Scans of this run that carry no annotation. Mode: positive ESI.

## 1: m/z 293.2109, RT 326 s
(219.174, 100);
(81.070, 53);
(93.070, 50);
(107.086, 39);
(95.086, 38);
(67.055, 36);
(105.070, 33);
(133.101, 31);
(79.055, 31);
(119.086, 30)

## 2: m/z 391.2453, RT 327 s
(391.246, 100);
(149.024, 68);
(71.086, 11);
(57.071, 8)

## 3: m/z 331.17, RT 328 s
(74.061, 100);
(60.045, 15);
(277.112, 6);
(56.050, 5);
(56.966, 5);
(95.086, 4)

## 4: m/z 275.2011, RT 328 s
(133.101, 100);
(105.070, 91);
(119.086, 90);
(147.117, 61);
(91.055, 60);
(275.201, 59);
(93.070, 58);
(81.070, 49);
(107.086, 42);
(95.086, 40)

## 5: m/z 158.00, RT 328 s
(125.003, 100);
(106.992, 92);
(115.964, 50);
(97.008, 32);
(117.960, 21);
(74.938, 19);
(78.998, 17);
(128.951, 9);
(133.975, 8);
(76.934, 7)

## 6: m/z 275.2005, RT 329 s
(133.101, 100);
(275.200, 90);
(105.070, 87);
(119.086, 75);
(147.117, 69);
(91.055, 46);
(81.070, 41);
(93.070, 30);
(95.086, 27);
(219.174, 26)

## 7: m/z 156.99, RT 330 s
(115.964, 100);
(125.003, 34);
(74.938, 33);
(106.992, 32);
(133.975, 17);
(97.008, 11);
(92.948, 10);
(78.997, 6)

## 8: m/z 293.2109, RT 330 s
(219.174, 100);
(81.070, 93);
(125.096, 83);
(95.086, 77);
(93.070, 74);
(55.055, 70);
(95.049, 68);
(67.055, 66);
(55.019, 61);
(107.086, 61)

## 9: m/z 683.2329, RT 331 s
(563.190, 100);
(503.170, 51);
(485.159, 33);
(411.106, 31);
(545.180, 30);
(531.166, 27);
(407.113, 25);
(513.154, 19);
(623.210, 19);
(471.140, 17)

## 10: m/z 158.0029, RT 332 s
(125.003, 100);
(106.992, 88);
(115.964, 54);
(97.008, 30);
(117.960, 23);
(74.938, 21);
(78.998, 17);
(133.975, 9);
(76.933, 7);
(128.951, 7)

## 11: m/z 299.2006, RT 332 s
(213.127, 100);
(173.096, 57);
(211.112, 53);
(187.112, 42);
(199.112, 34);
(225.127, 27);
(281.190, 23);
(201.127, 21);
(185.096, 15);
(147.080, 14)

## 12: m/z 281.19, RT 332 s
(211.112, 100);
(281.190, 77);
(225.127, 66);
(173.096, 51);
(95.086, 45);
(109.101, 44);
(187.112, 38);
(239.143, 35);
(197.096, 32);
(185.096, 22)

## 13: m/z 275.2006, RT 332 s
(149.096, 100);
(133.101, 70);
(105.070, 65);
(119.086, 60);
(107.086, 60);
(79.055, 59);
(67.055, 54);
(147.117, 48);
(93.070, 48);
(275.200, 42)

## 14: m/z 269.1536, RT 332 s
(227.143, 100);
(269.154, 79);
(209.133, 54);
(236.120, 48);
(183.117, 48);
(199.148, 42);
(251.143, 40);
(157.101, 36);
(211.112, 35);
(155.086, 30)

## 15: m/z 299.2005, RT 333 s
(213.127, 100);
(173.096, 59);
(211.112, 58);
(187.112, 47);
(199.112, 39);
(214.131, 29);
(225.127, 26);
(281.190, 22);
(201.127, 20);
(212.116, 16)

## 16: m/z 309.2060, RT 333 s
(165.091, 100);
(179.107, 35);
(67.055, 32);
(93.070, 23);
(81.070, 22);
(107.086, 22);
(109.102, 18);
(79.055, 18);
(193.122, 17);
(135.081, 13)

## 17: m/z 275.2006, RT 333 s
(149.096, 100);
(133.101, 62);
(119.086, 57);
(105.070, 54);
(275.200, 53);
(107.086, 49);
(79.055, 47);
(147.117, 44);
(67.055, 42);
(109.102, 38)

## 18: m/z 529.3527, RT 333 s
(187.148, 100);
(269.191, 57);
(293.175, 55);
(189.164, 54);
(145.101, 48);
(161.132, 45);
(529.352, 42);
(175.149, 38);
(119.086, 36);
(317.211, 35)

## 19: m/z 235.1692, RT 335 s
(235.169, 100);
(179.106, 49);
(57.071, 36);
(180.110, 3)

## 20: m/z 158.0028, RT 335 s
(125.003, 100);
(106.992, 87);
(115.964, 50);
(97.008, 31);
(117.960, 22);
(74.938, 20);
(78.997, 16);
(133.974, 9);
(76.933, 8);
(128.951, 7)

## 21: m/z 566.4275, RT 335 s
(227.175, 100);
(86.097, 86);
(199.180, 73);
(267.243, 16);
(295.237, 10);
(340.259, 9);
(154.159, 8);
(228.179, 5)

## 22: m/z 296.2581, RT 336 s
(57.071, 100);
(127.112, 42);
(95.086, 37);
(81.070, 36);
(109.101, 36);
(67.055, 34);
(169.122, 23);
(93.070, 19);
(135.117, 18);
(69.070, 17)

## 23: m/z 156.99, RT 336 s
(115.964, 100);
(74.938, 31);
(125.002, 28);
(106.992, 26);
(133.975, 18);
(92.948, 10);
(97.008, 9);
(78.997, 4)

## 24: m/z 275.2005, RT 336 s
(275.200, 100);
(133.101, 83);
(105.070, 80);
(147.117, 70);
(119.086, 67);
(91.055, 49);
(93.070, 38);
(79.055, 34);
(81.070, 33);
(107.086, 33)

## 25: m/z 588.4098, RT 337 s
(588.409, 100);
(560.414, 15);
(447.330, 6);
(561.416, 2);
(474.339, 2);
(503.319, 1);
(334.246, 1);
(390.237, 1);
(475.332, 1);
(379.269, 1)

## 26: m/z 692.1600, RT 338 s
(105.034, 100);
(69.034, 11);
(106.037, 10);
(285.025, 10);
(293.031, 7);
(365.051, 5);
(279.016, 5);
(95.050, 5)

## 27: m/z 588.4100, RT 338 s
(588.409, 100);
(560.414, 18);
(561.418, 11);
(447.330, 7);
(448.330, 3);
(474.342, 3);
(334.247, 2);
(390.235, 1);
(81.071, 1);
(560.331, 1)

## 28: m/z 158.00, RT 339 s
(125.003, 100);
(106.992, 89);
(115.964, 54);
(97.008, 31);
(117.960, 25);
(74.938, 22);
(78.998, 18);
(133.975, 9);
(128.951, 8);
(76.934, 8)

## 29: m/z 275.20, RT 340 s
(133.101, 100);
(275.201, 84);
(105.070, 77);
(119.086, 71);
(147.117, 66);
(91.055, 50);
(81.070, 32);
(95.086, 28);
(131.086, 25);
(93.070, 25)

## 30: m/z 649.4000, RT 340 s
(335.152, 100);
(189.006, 73);
(174.990, 34);
(185.011, 28);
(203.022, 27);
(215.021, 25);
(237.042, 23);
(179.036, 20);
(211.027, 19);
(251.058, 19)

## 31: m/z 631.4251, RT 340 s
(335.189, 100);
(317.178, 56);
(353.200, 10);
(336.193, 7);
(318.182, 5)

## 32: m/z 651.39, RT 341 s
(337.148, 100);
(191.001, 60);
(187.006, 39);
(189.006, 36);
(336.154, 33);
(335.153, 32);
(205.017, 29);
(176.986, 28);
(185.011, 27);
(174.990, 27)

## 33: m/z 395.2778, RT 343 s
(98.097, 100);
(311.118, 50);
(395.278, 27);
(182.154, 16);
(312.119, 5);
(335.191, 4)

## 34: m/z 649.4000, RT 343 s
(335.152, 100);
(189.006, 72);
(185.011, 36);
(174.990, 32);
(237.043, 30);
(170.995, 28);
(225.042, 25);
(211.026, 24);
(203.022, 23);
(193.053, 22)

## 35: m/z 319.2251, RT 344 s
(57.070, 100);
(197.805, 88);
(147.987, 80);
(107.973, 77)

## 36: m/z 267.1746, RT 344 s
(197.096, 100);
(267.175, 46);
(211.112, 25);
(173.096, 22);
(225.127, 15);
(198.100, 9);
(185.096, 6);
(252.151, 5);
(95.086, 5);
(161.096, 5)

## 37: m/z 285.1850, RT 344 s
(197.096, 100);
(267.174, 27);
(173.096, 18);
(213.127, 18);
(211.112, 16);
(285.185, 16);
(199.112, 9);
(185.096, 8);
(198.100, 7);
(225.127, 7)

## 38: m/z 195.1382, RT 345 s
(81.070, 100);
(81.034, 68);
(93.070, 66);
(67.055, 65);
(135.117, 57);
(95.086, 50);
(133.101, 36);
(79.055, 35);
(107.086, 33);
(83.050, 28)

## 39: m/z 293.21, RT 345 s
(125.060, 100);
(293.211, 45);
(81.070, 38);
(107.086, 37);
(149.096, 37);
(247.206, 33);
(95.050, 30);
(95.086, 28);
(79.055, 28);
(111.044, 28)

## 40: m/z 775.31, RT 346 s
(653.270, 100);
(265.177, 74);
(635.257, 49);
(654.272, 20);
(607.264, 18);
(589.253, 16);
(617.245, 15);
(571.236, 12);
(321.048, 10);
(105.034, 9)

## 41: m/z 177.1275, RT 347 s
(177.127, 100);
(159.117, 32);
(93.070, 26);
(133.101, 19);
(81.070, 17);
(149.132, 12);
(107.086, 11);
(131.086, 11);
(121.101, 10);
(79.055, 10)

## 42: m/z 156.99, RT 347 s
(115.964, 100);
(74.938, 30);
(125.003, 25);
(106.992, 20);
(133.975, 18);
(92.949, 11);
(97.008, 8);
(78.998, 4)

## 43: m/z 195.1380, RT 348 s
(81.070, 100);
(93.070, 70);
(95.086, 55);
(135.117, 54);
(67.055, 51);
(133.101, 32);
(107.086, 31);
(81.034, 30);
(79.055, 29);
(159.117, 28)

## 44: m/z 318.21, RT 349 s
(318.209, 100);
(95.085, 10);
(69.071, 9);
(67.055, 9);
(81.070, 9);
(93.070, 8);
(135.117, 8);
(119.086, 8);
(55.055, 7);
(292.867, 7)

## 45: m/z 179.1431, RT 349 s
(81.070, 100);
(95.086, 91);
(67.055, 84);
(179.143, 80);
(79.055, 62);
(91.055, 47);
(119.086, 45);
(93.070, 42);
(97.065, 42);
(83.050, 38)

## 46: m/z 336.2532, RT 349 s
(294.243, 100);
(336.254, 42);
(81.070, 29);
(318.242, 29);
(308.258, 28);
(93.070, 26);
(276.232, 24);
(69.071, 20);
(67.055, 20);
(95.086, 18)

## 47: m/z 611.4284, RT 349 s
(317.209, 100);
(335.207, 98);
(353.216, 20);
(336.209, 13);
(318.209, 7)

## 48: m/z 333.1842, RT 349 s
(56.965, 100);
(225.079, 99);
(315.162, 81);
(213.081, 67);
(237.081, 66);
(119.903, 54)

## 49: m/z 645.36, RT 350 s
(351.146, 100);
(237.078, 51);
(189.006, 47);
(255.089, 33);
(351.185, 32);
(253.073, 27);
(185.011, 24);
(203.021, 21);
(333.174, 21);
(174.990, 20)

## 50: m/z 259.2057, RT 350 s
(189.127, 100);
(259.205, 50);
(105.070, 42);
(147.117, 28);
(161.132, 28);
(145.101, 26);
(131.086, 24);
(133.101, 24);
(117.070, 23);
(143.085, 23)

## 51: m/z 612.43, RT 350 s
(335.207, 100);
(317.208, 84);
(336.209, 42);
(318.212, 22);
(353.217, 18);
(337.199, 14);
(595.388, 12);
(64.936, 7);
(355.208, 7)

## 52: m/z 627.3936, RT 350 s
(351.184, 100);
(333.173, 54);
(369.195, 14);
(352.188, 8);
(334.177, 4)

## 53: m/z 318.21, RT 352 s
(318.210, 100);
(262.145, 26);
(105.852, 25);
(56.965, 23);
(67.098, 22)

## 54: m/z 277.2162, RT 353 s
(93.070, 100);
(107.086, 51);
(79.055, 47);
(81.070, 39);
(135.117, 36);
(121.101, 33);
(95.086, 26);
(67.055, 22);
(69.071, 20);
(149.133, 18)

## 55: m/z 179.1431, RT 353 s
(81.070, 100);
(95.086, 92);
(179.143, 85);
(67.055, 74);
(79.055, 58);
(93.070, 46);
(119.086, 44);
(91.055, 44);
(133.101, 41);
(83.050, 40)

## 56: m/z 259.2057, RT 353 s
(105.070, 100);
(161.132, 94);
(147.117, 73);
(173.132, 63);
(143.086, 57);
(259.206, 48);
(119.086, 47);
(185.132, 46);
(199.148, 43);
(131.086, 40)

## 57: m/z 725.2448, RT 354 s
(547.159, 100);
(563.191, 55);
(487.137, 49);
(531.164, 42);
(591.186, 38);
(545.180, 35);
(513.155, 26);
(165.055, 25);
(573.175, 23);
(105.034, 20)

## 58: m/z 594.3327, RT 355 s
(344.103, 100);
(201.066, 61);
(229.061, 54);
(345.106, 8)

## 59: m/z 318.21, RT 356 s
(318.211, 100);
(95.086, 7);
(105.070, 6);
(60.045, 6);
(119.086, 5);
(69.070, 5);
(81.070, 5);
(97.961, 4);
(78.051, 4);
(108.974, 4)

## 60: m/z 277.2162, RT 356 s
(93.070, 100);
(81.070, 79);
(67.055, 72);
(69.071, 66);
(81.034, 64);
(79.055, 62);
(95.050, 57);
(107.086, 57);
(277.216, 46);
(95.086, 42)

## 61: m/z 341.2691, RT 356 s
(69.071, 100);
(83.086, 77);
(95.086, 63);
(81.070, 62);
(97.102, 58);
(55.055, 45);
(57.071, 36);
(109.101, 35);
(133.101, 26);
(67.055, 26)

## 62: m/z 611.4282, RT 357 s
(335.207, 100);
(317.209, 77);
(353.217, 25);
(313.178, 14);
(336.210, 11)

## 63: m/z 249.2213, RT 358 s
(81.034, 100);
(81.070, 96);
(69.071, 90);
(67.055, 81);
(95.050, 71);
(151.112, 67);
(95.086, 50);
(55.055, 47);
(93.070, 46);
(249.221, 44)

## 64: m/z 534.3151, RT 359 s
(321.178, 100);
(420.246, 74);
(534.314, 60);
(334.174, 44);
(448.241, 23);
(235.105, 17);
(435.246, 11);
(421.248, 9);
(322.181, 9);
(112.037, 9)

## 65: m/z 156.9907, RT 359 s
(115.964, 100);
(74.938, 31);
(125.003, 19);
(133.975, 18);
(106.992, 16);
(92.949, 11);
(97.008, 6)

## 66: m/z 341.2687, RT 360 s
(69.070, 100);
(83.086, 85);
(81.070, 64);
(95.086, 63);
(97.101, 61);
(109.101, 41);
(55.055, 39);
(67.055, 32);
(57.071, 32);
(71.086, 29)

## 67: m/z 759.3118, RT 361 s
(105.034, 100);
(265.177, 60);
(637.274, 18);
(619.260, 14);
(377.075, 12);
(395.087, 9);
(283.088, 8);
(601.253, 8)

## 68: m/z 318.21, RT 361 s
(318.209, 100);
(199.132, 10);
(109.102, 8);
(69.071, 8);
(107.086, 6);
(199.150, 6);
(252.105, 5);
(67.055, 5)

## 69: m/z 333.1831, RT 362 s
(174.991, 100);
(189.005, 83);
(107.086, 80);
(93.070, 67);
(95.086, 67);
(185.011, 59);
(105.070, 56);
(81.071, 52);
(131.000, 51);
(191.036, 51)

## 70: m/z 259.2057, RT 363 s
(259.205, 100);
(161.132, 100);
(105.070, 91);
(147.117, 73);
(173.132, 66);
(143.085, 62);
(171.117, 51);
(185.132, 50);
(131.086, 47);
(199.148, 47)

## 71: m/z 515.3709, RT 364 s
(515.371, 100);
(483.345, 95);
(331.223, 19);
(484.346, 13);
(415.280, 11);
(345.238, 10);
(313.213, 10);
(363.250, 9);
(497.356, 9);
(245.151, 5)

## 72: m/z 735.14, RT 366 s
(105.034, 100);
(339.188, 41);
(438.258, 37);
(340.194, 5);
(613.095, 5);
(69.034, 4)

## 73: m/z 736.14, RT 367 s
(105.034, 100);
(339.188, 28);
(340.191, 22);
(439.261, 18);
(438.256, 9);
(419.117, 8);
(106.037, 6);
(503.178, 5);
(95.050, 5)

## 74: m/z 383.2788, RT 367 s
(95.086, 100);
(81.070, 94);
(67.055, 80);
(109.101, 65);
(93.070, 57);
(107.086, 55);
(121.101, 55);
(135.117, 52);
(261.221, 48);
(149.133, 33)

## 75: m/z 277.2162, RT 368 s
(93.070, 100);
(107.086, 60);
(79.055, 52);
(135.117, 52);
(81.070, 44);
(121.101, 43);
(95.086, 36);
(67.055, 34);
(133.101, 31);
(149.133, 26)

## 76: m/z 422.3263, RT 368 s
(102.055, 100);
(160.097, 33);
(142.086, 23);
(422.326, 21);
(376.321, 18);
(114.091, 9);
(394.332, 8);
(81.070, 7);
(95.086, 5);
(72.081, 5)

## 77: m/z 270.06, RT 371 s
(247.047, 100);
(116.985, 94);
(158.995, 86);
(174.990, 47);
(131.000, 42);
(173.011, 39);
(143.000, 26);
(265.058, 23);
(161.011, 18);
(189.006, 18)

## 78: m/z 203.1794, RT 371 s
(203.179, 100);
(95.086, 52);
(147.117, 44);
(109.101, 38);
(107.086, 33);
(133.101, 26);
(119.086, 24);
(105.070, 23);
(161.132, 22);
(81.070, 18)

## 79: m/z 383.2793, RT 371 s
(81.070, 100);
(95.086, 90);
(67.055, 74);
(109.101, 62);
(93.070, 60);
(121.101, 60);
(261.221, 54);
(135.117, 52);
(107.086, 48);
(149.132, 36)

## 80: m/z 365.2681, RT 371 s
(81.070, 100);
(95.086, 86);
(67.055, 77);
(93.070, 69);
(121.101, 67);
(135.117, 59);
(107.086, 56);
(109.102, 53);
(149.133, 49);
(69.034, 47)

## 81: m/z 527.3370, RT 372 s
(463.321, 100);
(161.132, 99);
(175.148, 79);
(189.164, 70);
(203.143, 69);
(121.101, 67);
(187.148, 67);
(263.162, 64);
(119.086, 63);
(135.117, 60)

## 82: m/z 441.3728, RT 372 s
(109.102, 100);
(81.070, 70);
(95.086, 61);
(107.086, 44);
(99.081, 43);
(135.117, 40);
(161.133, 39);
(69.071, 38);
(121.101, 38);
(149.133, 33)

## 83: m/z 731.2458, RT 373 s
(105.034, 100);
(487.171, 26);
(609.210, 26);
(459.178, 18);
(469.160, 12);
(389.138, 11);
(237.126, 10);
(337.140, 5);
(291.099, 5);
(365.137, 5)

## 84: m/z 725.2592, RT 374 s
(105.034, 100);
(121.029, 22);
(241.122, 15);
(237.127, 12);
(251.143, 8);
(219.117, 8);
(261.128, 7);
(236.119, 6);
(279.138, 5);
(95.049, 5)

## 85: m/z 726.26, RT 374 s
(105.034, 100);
(121.029, 22);
(237.127, 12);
(241.122, 12);
(106.037, 9);
(219.116, 7);
(251.143, 6);
(247.111, 6);
(261.127, 6);
(236.119, 6)

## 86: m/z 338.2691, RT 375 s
(296.258, 100);
(278.248, 28);
(95.086, 21);
(81.070, 21);
(140.107, 15);
(261.221, 14);
(67.055, 13);
(338.269, 10);
(109.101, 10);
(60.045, 9)

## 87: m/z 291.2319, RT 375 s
(93.070, 100);
(135.117, 93);
(107.086, 90);
(121.101, 84);
(81.070, 60);
(79.055, 55);
(149.133, 54);
(95.086, 53);
(67.055, 41);
(109.101, 29)

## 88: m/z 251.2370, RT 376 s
(95.086, 100);
(81.070, 55);
(169.159, 48);
(109.101, 38);
(67.055, 38);
(57.034, 36);
(71.086, 31);
(57.071, 31);
(69.070, 26);
(83.086, 16)

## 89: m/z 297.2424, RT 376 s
(183.138, 100);
(95.086, 33);
(81.070, 26);
(71.086, 23);
(169.159, 23);
(109.101, 18);
(67.055, 16);
(57.071, 16);
(69.070, 13);
(57.034, 9)

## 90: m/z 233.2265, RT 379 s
(121.101, 100);
(135.117, 74);
(81.070, 65);
(95.086, 60);
(67.055, 54);
(93.070, 44);
(107.086, 30);
(233.226, 28);
(149.133, 27);
(79.055, 23)

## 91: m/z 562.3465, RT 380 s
(349.210, 100);
(448.278, 87);
(562.345, 79);
(362.205, 48);
(476.272, 29);
(263.136, 19);
(140.068, 12);
(250.141, 11);
(303.204, 11);
(449.281, 11)

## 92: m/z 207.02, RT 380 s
(115.964, 100);
(133.975, 19)

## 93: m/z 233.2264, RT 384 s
(121.101, 100);
(135.117, 84);
(81.070, 61);
(95.086, 59);
(67.055, 58);
(93.070, 39);
(107.086, 33);
(233.226, 25);
(149.133, 23);
(79.055, 23)

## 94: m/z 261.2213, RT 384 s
(261.221, 100);
(243.211, 86);
(81.070, 85);
(95.086, 82);
(121.101, 76);
(135.117, 60);
(93.070, 59);
(67.055, 53);
(109.101, 49);
(107.086, 47)

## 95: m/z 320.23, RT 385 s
(320.227, 100);
(89.060, 18);
(135.890, 11);
(81.070, 11);
(121.101, 11);
(149.097, 11)

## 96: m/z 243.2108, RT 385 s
(243.210, 100);
(173.132, 33);
(145.101, 30);
(159.117, 30);
(131.086, 29);
(161.132, 28);
(187.148, 23);
(147.117, 21);
(133.101, 17);
(121.101, 17)

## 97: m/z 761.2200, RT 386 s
(105.034, 100);
(121.029, 26);
(106.037, 15);
(95.050, 6);
(239.106, 5);
(273.086, 5);
(235.112, 4)

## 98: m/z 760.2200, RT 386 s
(105.034, 100);
(121.029, 21);
(106.037, 10);
(271.088, 6);
(95.050, 6);
(239.107, 4)

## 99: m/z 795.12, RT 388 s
(105.034, 100);
(144.102, 63);
(121.029, 20);
(106.037, 12);
(95.050, 4)

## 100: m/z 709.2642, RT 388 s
(105.034, 100);
(237.127, 17);
(223.112, 15);
(251.143, 12);
(219.117, 9);
(236.119, 8);
(261.127, 8);
(207.117, 7);
(279.138, 6);
(251.107, 6)

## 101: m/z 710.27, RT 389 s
(105.034, 100);
(237.127, 17);
(223.112, 15);
(251.143, 10);
(219.116, 9);
(106.037, 8);
(236.119, 8);
(261.127, 7);
(207.117, 7);
(279.138, 6)

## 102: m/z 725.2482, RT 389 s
(105.034, 100);
(487.138, 18);
(547.159, 15);
(395.076, 13);
(591.185, 12);
(563.191, 9);
(531.165, 7);
(545.182, 7);
(513.154, 7);
(573.176, 6)

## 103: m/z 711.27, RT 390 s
(105.034, 100);
(225.127, 14);
(106.037, 11);
(223.111, 11);
(237.127, 10);
(221.132, 8);
(263.143, 7);
(239.143, 7);
(224.117, 7);
(211.112, 7)

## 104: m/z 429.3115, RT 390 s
(311.294, 100);
(384.289, 80);
(176.071, 61);
(411.300, 51);
(188.071, 45);
(401.316, 35);
(174.055, 18);
(148.039, 15);
(429.316, 14);
(105.034, 11)

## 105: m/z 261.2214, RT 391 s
(93.070, 100);
(121.101, 92);
(107.086, 83);
(81.070, 79);
(135.117, 78);
(261.221, 72);
(95.086, 70);
(149.133, 62);
(243.211, 55);
(79.055, 54)

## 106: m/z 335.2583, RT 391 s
(81.070, 100);
(95.086, 98);
(67.055, 71);
(109.101, 53);
(135.117, 47);
(93.070, 45);
(121.101, 41);
(107.086, 40);
(57.034, 37);
(149.133, 30)

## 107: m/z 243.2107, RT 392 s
(243.211, 100);
(161.133, 41);
(173.133, 35);
(147.117, 31);
(187.148, 25);
(145.101, 25);
(121.102, 24);
(133.101, 23);
(131.086, 22);
(159.117, 21)

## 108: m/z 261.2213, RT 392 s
(93.070, 100);
(121.102, 86);
(107.086, 81);
(81.071, 78);
(135.117, 69);
(95.086, 67);
(149.133, 56);
(79.055, 54);
(67.055, 51);
(261.221, 44)

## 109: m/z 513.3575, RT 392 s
(187.148, 100);
(137.133, 63);
(449.341, 60);
(513.357, 43);
(227.179, 43);
(95.086, 33);
(121.102, 28);
(189.164, 25);
(201.164, 24);
(135.117, 22)

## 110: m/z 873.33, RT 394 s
(121.029, 100);
(105.034, 30);
(122.032, 12);
(95.086, 4)

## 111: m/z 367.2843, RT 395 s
(81.070, 100);
(95.086, 94);
(67.055, 77);
(69.034, 75);
(109.101, 56);
(69.070, 29);
(83.086, 28);
(123.117, 27);
(93.070, 23);
(107.086, 21)

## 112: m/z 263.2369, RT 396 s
(95.086, 100);
(81.070, 96);
(67.055, 76);
(109.101, 56);
(93.070, 37);
(107.086, 26);
(121.101, 26);
(133.101, 26);
(69.070, 24);
(123.117, 23)

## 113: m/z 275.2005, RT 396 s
(275.200, 100);
(133.101, 96);
(119.086, 77);
(105.070, 75);
(147.117, 58);
(149.096, 40);
(107.086, 40);
(93.070, 39);
(145.101, 38);
(81.070, 38)

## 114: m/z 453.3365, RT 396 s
(217.159, 100);
(189.164, 22);
(175.148, 16);
(133.101, 14);
(95.086, 13);
(199.148, 13);
(121.101, 12);
(161.096, 12);
(453.338, 10);
(123.081, 10)

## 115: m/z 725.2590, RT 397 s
(105.034, 100);
(121.029, 24);
(237.127, 21);
(223.112, 20);
(251.143, 18);
(261.127, 11);
(236.119, 11);
(207.117, 10);
(219.117, 9);
(279.138, 8)

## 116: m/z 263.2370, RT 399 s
(81.070, 100);
(95.086, 89);
(67.055, 76);
(109.101, 48);
(69.070, 26);
(93.070, 25);
(123.117, 24);
(121.101, 23);
(133.101, 19);
(107.086, 19)

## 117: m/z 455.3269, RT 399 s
(176.071, 100);
(410.305, 92);
(427.332, 62);
(188.071, 61);
(203.081, 51);
(437.316, 45);
(174.055, 40);
(148.039, 26);
(81.070, 20);
(95.086, 20)

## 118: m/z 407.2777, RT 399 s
(69.034, 100);
(81.070, 67);
(95.086, 59);
(67.055, 54);
(93.070, 52);
(121.101, 47);
(107.086, 42);
(135.117, 39);
(149.132, 34);
(109.101, 34)

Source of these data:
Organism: Euphorbiaceae
MS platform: Q-Exactive Plus
Preparation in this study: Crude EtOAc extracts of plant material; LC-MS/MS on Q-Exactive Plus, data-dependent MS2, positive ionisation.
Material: plant crude extract
Extract: ethyl acetate
Setting: New Caledonia
Method: Q-Exactive Plus, ddMS2, positive mode
Project: New Caledonian Euphorbiaceae part2
MassIVE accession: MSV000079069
